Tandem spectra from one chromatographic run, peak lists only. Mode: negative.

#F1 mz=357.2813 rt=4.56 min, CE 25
x 357.281; ab 100
x 174.956; ab 84
x 112.985; ab 48
x 288.937; ab 40
x 248.903; ab 28
x 331.111; ab 27
x 313.098; ab 27
x 158.978; ab 22
x 246.864; ab 14

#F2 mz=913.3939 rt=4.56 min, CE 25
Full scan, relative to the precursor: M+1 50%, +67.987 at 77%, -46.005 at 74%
x 777.416; ab 100
x 541.172; ab 54
x 345.038; ab 39
x 422.351; ab 38
x 354.410; ab 37
x 176.212; ab 33
x 106.988; ab 33

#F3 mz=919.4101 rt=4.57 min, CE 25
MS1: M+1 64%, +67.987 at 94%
x 411.208; ab 100
x 217.978; ab 24
x 174.956; ab 23
x 479.193; ab 23

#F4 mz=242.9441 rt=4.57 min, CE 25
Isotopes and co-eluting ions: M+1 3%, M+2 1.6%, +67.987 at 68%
x 174.956; ab 100
x 146.961; ab 28

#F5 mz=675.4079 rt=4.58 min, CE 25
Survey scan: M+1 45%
x 255.115; ab 100
x 136.560; ab 43
x 174.894; ab 42
x 94.213; ab 40
x 96.169; ab 39
x 516.472; ab 39
x 146.715; ab 39

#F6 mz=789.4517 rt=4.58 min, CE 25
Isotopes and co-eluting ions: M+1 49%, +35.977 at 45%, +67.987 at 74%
x 349.238; ab 100
x 112.985; ab 52
x 368.225; ab 33
x 113.007; ab 26
x 109.964; ab 25

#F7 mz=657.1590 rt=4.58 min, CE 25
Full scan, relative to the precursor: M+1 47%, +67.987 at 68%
x 112.985; ab 100
x 216.944; ab 97
x 385.208; ab 83
x 284.934; ab 63
x 174.956; ab 62
x 143.951; ab 62
x 136.162; ab 54
x 310.859; ab 52

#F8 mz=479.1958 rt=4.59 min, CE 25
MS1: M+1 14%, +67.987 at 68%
x 411.208; ab 100
x 174.956; ab 33
x 274.905; ab 12
x 214.210; ab 6
x 146.960; ab 6
x 411.267; ab 6
x 301.950; ab 6
x 214.187; ab 6
x 298.365; ab 3
x 178.988; ab 3

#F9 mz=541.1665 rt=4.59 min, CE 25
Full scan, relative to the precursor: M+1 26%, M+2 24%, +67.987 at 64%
x 174.956; ab 100
x 411.207; ab 84
x 541.165; ab 59
x 473.273; ab 13
x 214.176; ab 11
x 214.154; ab 11
x 146.960; ab 10
x 100.879; ab 6
x 111.132; ab 5
x 278.000; ab 5
x 98.920; ab 5

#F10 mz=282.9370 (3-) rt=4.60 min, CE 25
x 146.961; ab 100
x 214.949; ab 21
x 215.379; ab 19
x 152.979; ab 17
x 525.109; ab 15
x 192.890; ab 15
x 731.161; ab 14
x 215.359; ab 14
x 130.908; ab 13
x 723.826; ab 13
x 129.990; ab 12
x 116.891; ab 12
x 78.217; ab 11
x 212.217; ab 10

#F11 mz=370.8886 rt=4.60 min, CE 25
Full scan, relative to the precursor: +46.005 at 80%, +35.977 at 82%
x 166.924; ab 100
x 174.956; ab 86
x 234.913; ab 44
x 97.083; ab 22

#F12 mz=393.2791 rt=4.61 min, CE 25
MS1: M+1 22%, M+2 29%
x 262.939; ab 100
x 95.098; ab 71
x 251.108; ab 68
x 189.009; ab 67
x 77.886; ab 65

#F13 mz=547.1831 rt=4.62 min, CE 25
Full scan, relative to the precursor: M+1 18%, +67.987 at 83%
x 411.209; ab 100
x 174.956; ab 55
x 274.905; ab 25
x 342.891; ab 17
x 213.890; ab 14
x 213.866; ab 13
x 410.879; ab 13
x 298.259; ab 7

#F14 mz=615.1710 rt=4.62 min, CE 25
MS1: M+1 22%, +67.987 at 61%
x 174.956; ab 100
x 411.208; ab 94
x 342.892; ab 24
x 274.905; ab 23
x 479.199; ab 21
x 242.945; ab 18
x 408.329; ab 14
x 198.162; ab 13
x 83.021; ab 13

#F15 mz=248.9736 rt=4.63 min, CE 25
x 112.985; ab 100
x 248.974; ab 98
x 180.912; ab 13
x 180.924; ab 7
x 180.973; ab 3
x 136.909; ab 2

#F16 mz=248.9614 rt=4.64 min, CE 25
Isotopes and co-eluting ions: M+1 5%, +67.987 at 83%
x 112.985; ab 100
x 180.912; ab 14
x 180.924; ab 8
x 180.972; ab 4

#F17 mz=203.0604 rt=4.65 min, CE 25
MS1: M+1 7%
x 161.013; ab 100
x 203.060; ab 22
x 118.966; ab 11
x 114.938; ab 8
x 158.998; ab 5
x 156.999; ab 4
x 175.065; ab 2

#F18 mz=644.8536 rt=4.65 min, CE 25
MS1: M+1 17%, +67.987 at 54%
x 304.915; ab 100
x 174.956; ab 20
x 372.904; ab 11
x 214.843; ab 7
x 440.891; ab 6
x 214.823; ab 6
x 263.798; ab 5
x 397.131; ab 5

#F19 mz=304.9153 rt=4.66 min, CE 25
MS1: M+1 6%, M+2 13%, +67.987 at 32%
x 174.956; ab 100
x 146.961; ab 17
x 304.915; ab 4

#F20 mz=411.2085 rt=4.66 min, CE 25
x 411.207; ab 100
x 274.904; ab 39
x 206.916; ab 26
x 206.973; ab 19
x 214.917; ab 15
x 190.928; ab 13
x 381.201; ab 12
x 172.088; ab 9
x 246.180; ab 8
x 236.952; ab 8
x 79.982; ab 8

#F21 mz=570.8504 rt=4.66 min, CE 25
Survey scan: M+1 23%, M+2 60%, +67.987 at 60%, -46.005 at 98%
x 304.915; ab 100
x 174.956; ab 35
x 434.875; ab 35
x 214.108; ab 20
x 108.873; ab 8
x 125.068; ab 8
x 386.258; ab 8
x 164.032; ab 8
x 94.133; ab 6

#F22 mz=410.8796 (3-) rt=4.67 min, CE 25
x 274.905; ab 100
x 215.062; ab 43
x 206.915; ab 40
x 206.972; ab 35
x 190.928; ab 29
x 174.956; ab 26
x 342.892; ab 22
x 555.869; ab 22
x 752.471; ab 21
x 1151.799; ab 19
x 649.207; ab 19
x 92.295; ab 18
x 148.718; ab 17
x 322.885; ab 17
x 106.489; ab 17
x 233.548; ab 16

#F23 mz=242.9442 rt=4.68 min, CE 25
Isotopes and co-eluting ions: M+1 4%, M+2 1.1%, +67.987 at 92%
x 174.956; ab 100
x 146.961; ab 27

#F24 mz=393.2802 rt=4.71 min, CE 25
x 349.326; ab 100
x 325.187; ab 77
x 189.008; ab 74
x 174.956; ab 66
x 262.940; ab 54
x 301.946; ab 47
x 144.943; ab 41
x 84.933; ab 37
x 91.089; ab 32

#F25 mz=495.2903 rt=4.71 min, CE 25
x 393.316; ab 100
x 214.179; ab 50
x 112.985; ab 50
x 174.956; ab 46
x 222.961; ab 36
x 203.136; ab 31
x 274.904; ab 29
x 87.011; ab 24

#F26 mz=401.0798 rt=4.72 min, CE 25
x 112.985; ab 100
x 331.110; ab 80
x 357.090; ab 54
x 313.102; ab 29
x 264.938; ab 27
x 180.973; ab 27
x 104.974; ab 18
x 248.908; ab 17
x 192.150; ab 16
x 170.844; ab 16

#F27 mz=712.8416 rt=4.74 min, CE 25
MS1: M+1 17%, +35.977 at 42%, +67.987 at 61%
x 304.916; ab 100
x 214.144; ab 28
x 372.906; ab 24
x 112.985; ab 19
x 174.957; ab 17
x 563.808; ab 9
x 294.889; ab 9

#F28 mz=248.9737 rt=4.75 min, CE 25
x 112.985; ab 100
x 248.974; ab 93
x 180.912; ab 14
x 180.924; ab 7
x 180.973; ab 4

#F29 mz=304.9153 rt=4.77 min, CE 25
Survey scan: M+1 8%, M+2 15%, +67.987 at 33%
x 174.956; ab 100
x 146.961; ab 17
x 304.915; ab 4

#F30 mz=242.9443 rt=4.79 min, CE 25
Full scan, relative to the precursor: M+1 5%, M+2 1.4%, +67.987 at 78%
x 174.956; ab 100
x 146.961; ab 28

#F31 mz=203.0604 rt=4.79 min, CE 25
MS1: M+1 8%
x 161.013; ab 100
x 203.060; ab 23
x 118.965; ab 9
x 114.938; ab 8
x 156.999; ab 5
x 158.997; ab 4
x 201.044; ab 2
x 156.955; ab 2

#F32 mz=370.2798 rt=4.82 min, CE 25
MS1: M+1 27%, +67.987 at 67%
x 166.924; ab 100
x 213.840; ab 75
x 174.956; ab 59
x 106.872; ab 27

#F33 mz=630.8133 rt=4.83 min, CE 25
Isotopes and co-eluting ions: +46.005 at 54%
x 217.601; ab 100
x 198.817; ab 74

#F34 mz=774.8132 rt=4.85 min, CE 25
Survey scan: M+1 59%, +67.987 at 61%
x 304.917; ab 100
x 502.858; ab 49
x 434.877; ab 45
x 174.956; ab 45
x 305.020; ab 41
x 519.940; ab 36
x 441.835; ab 32
x 112.985; ab 31

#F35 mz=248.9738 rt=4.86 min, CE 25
x 112.985; ab 100
x 248.974; ab 92
x 180.912; ab 15
x 180.924; ab 7
x 180.974; ab 3

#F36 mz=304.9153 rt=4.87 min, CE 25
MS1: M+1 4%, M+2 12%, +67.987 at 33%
x 174.956; ab 100
x 146.961; ab 17
x 304.915; ab 4

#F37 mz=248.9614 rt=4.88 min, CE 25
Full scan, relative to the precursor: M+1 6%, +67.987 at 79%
x 112.985; ab 100
x 180.912; ab 12
x 180.924; ab 7
x 180.974; ab 3

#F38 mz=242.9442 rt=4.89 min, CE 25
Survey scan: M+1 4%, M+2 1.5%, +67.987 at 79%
x 174.956; ab 100
x 146.961; ab 26

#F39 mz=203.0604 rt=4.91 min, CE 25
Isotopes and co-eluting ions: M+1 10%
x 161.013; ab 100
x 203.060; ab 22
x 118.966; ab 9
x 114.938; ab 7
x 156.999; ab 6
x 158.998; ab 5
x 201.045; ab 2

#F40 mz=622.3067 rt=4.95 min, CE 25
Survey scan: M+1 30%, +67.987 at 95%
x 622.304; ab 100
x 492.349; ab 36
x 89.913; ab 8
x 206.052; ab 8
x 121.162; ab 7
x 134.821; ab 7

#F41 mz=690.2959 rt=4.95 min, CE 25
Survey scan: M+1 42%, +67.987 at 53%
x 622.306; ab 100
x 174.956; ab 20
x 214.271; ab 19
x 112.985; ab 15
x 304.914; ab 15
x 214.250; ab 13
x 606.334; ab 9
x 566.490; ab 9

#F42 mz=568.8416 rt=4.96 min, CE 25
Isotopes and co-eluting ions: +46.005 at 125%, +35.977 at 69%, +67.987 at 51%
x 304.913; ab 100
x 296.885; ab 70
x 163.272; ab 64
x 257.615; ab 60
x 96.790; ab 60
x 158.665; ab 59
x 131.826; ab 57
x 86.173; ab 50

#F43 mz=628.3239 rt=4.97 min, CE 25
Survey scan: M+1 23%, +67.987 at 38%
x 492.348; ab 100
x 288.937; ab 15
x 560.336; ab 13
x 112.985; ab 10
x 566.797; ab 8
x 196.038; ab 7
x 83.978; ab 7
x 384.672; ab 7
x 207.002; ab 6

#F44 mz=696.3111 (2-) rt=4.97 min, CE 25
x 492.348; ab 100
x 560.336; ab 42
x 112.985; ab 30
x 301.899; ab 16
x 102.956; ab 11
x 699.956; ab 11
x 867.055; ab 10
x 183.551; ab 10
x 240.892; ab 10
x 249.683; ab 9
x 243.524; ab 9

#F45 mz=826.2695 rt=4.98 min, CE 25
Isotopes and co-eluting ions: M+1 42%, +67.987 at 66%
x 622.302; ab 100
x 784.091; ab 37
x 422.861; ab 36
x 81.927; ab 33
x 417.041; ab 32
x 112.985; ab 32

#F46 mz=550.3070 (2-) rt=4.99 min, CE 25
x 492.348; ab 100
x 278.915; ab 99
x 550.307; ab 56
x 346.902; ab 37
x 414.892; ab 23
x 528.079; ab 19
x 75.665; ab 16
x 414.283; ab 14
x 862.928; ab 14
x 106.431; ab 13
x 118.710; ab 13
x 75.286; ab 13
x 157.102; ab 12
x 163.962; ab 12
x 96.122; ab 12
x 236.737; ab 11

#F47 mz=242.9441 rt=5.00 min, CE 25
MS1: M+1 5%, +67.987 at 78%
x 174.956; ab 100
x 146.961; ab 28

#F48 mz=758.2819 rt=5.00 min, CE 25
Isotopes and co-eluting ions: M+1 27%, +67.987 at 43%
x 622.306; ab 100
x 174.955; ab 21
x 112.985; ab 18
x 632.404; ab 17
x 393.930; ab 16
x 88.874; ab 14

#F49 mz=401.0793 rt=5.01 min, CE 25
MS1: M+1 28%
x 112.985; ab 100
x 331.111; ab 70
x 357.092; ab 63
x 313.100; ab 43
x 216.142; ab 38
x 248.905; ab 29
x 264.940; ab 27
x 264.877; ab 22
x 371.943; ab 19
x 313.714; ab 17
x 126.111; ab 16
x 79.072; ab 16

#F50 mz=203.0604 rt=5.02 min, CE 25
x 161.013; ab 100
x 203.060; ab 22
x 118.966; ab 8
x 114.938; ab 8
x 156.999; ab 5
x 158.997; ab 4
x 201.045; ab 3
x 146.961; ab 2

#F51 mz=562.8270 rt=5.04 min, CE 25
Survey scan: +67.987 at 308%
x 215.226; ab 100
x 400.870; ab 52
x 332.883; ab 48
x 96.807; ab 45

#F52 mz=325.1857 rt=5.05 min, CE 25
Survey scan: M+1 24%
x 325.184; ab 100
x 189.008; ab 44
x 174.956; ab 15
x 146.961; ab 12
x 126.904; ab 12
x 144.943; ab 11
x 108.923; ab 8
x 216.058; ab 7
x 144.960; ab 5

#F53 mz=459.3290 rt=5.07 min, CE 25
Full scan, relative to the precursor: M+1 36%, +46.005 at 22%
x 459.329; ab 100
x 254.925; ab 5
x 174.957; ab 4
x 87.067; ab 3

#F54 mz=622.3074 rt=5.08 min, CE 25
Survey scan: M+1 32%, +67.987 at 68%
x 622.306; ab 100
x 492.349; ab 30
x 453.290; ab 8
x 453.226; ab 7
x 174.889; ab 7
x 196.039; ab 6
x 167.798; ab 6

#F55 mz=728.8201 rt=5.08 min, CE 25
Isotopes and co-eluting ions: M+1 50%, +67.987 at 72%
x 304.915; ab 100
x 174.955; ab 96
x 112.985; ab 56
x 631.881; ab 56
x 388.887; ab 56
x 212.065; ab 54
x 371.250; ab 50
x 128.052; ab 49
x 169.162; ab 49

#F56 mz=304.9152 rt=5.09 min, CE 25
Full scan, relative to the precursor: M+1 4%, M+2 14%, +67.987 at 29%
x 174.956; ab 100
x 146.961; ab 16
x 304.916; ab 3

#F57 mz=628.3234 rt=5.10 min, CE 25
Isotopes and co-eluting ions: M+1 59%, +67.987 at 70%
x 492.349; ab 100
x 213.921; ab 21
x 213.943; ab 18
x 288.938; ab 13
x 174.956; ab 12
x 278.916; ab 10
x 483.439; ab 10
x 384.100; ab 10

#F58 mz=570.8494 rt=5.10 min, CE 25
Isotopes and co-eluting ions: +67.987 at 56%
x 304.915; ab 100
x 434.876; ab 45
x 174.955; ab 38
x 214.967; ab 26

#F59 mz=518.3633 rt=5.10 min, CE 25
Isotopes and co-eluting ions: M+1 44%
x 518.364; ab 100
x 196.038; ab 20
x 174.956; ab 14
x 443.675; ab 9

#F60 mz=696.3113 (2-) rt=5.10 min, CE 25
x 492.345; ab 100
x 112.985; ab 43
x 173.707; ab 21
x 185.103; ab 19
x 889.886; ab 19
x 84.829; ab 19
x 138.922; ab 18
x 655.590; ab 18
x 1032.005; ab 18
x 628.361; ab 18

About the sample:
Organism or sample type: Homo sapiens
Acquired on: ABI Sciex 6600 TripleTOF
Study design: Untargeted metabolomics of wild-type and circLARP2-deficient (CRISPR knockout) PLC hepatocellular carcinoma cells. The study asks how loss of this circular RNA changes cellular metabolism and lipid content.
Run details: genotype: circLARP2 knockout; strain: PLC/PRF/5 (PLC) hepatocellular carcinoma cell line; material: Cultured cells; chromatography: HILIC; ACQUITY UPLC BEH Amide (100 x 2.1mm,1.7um)
Dataset: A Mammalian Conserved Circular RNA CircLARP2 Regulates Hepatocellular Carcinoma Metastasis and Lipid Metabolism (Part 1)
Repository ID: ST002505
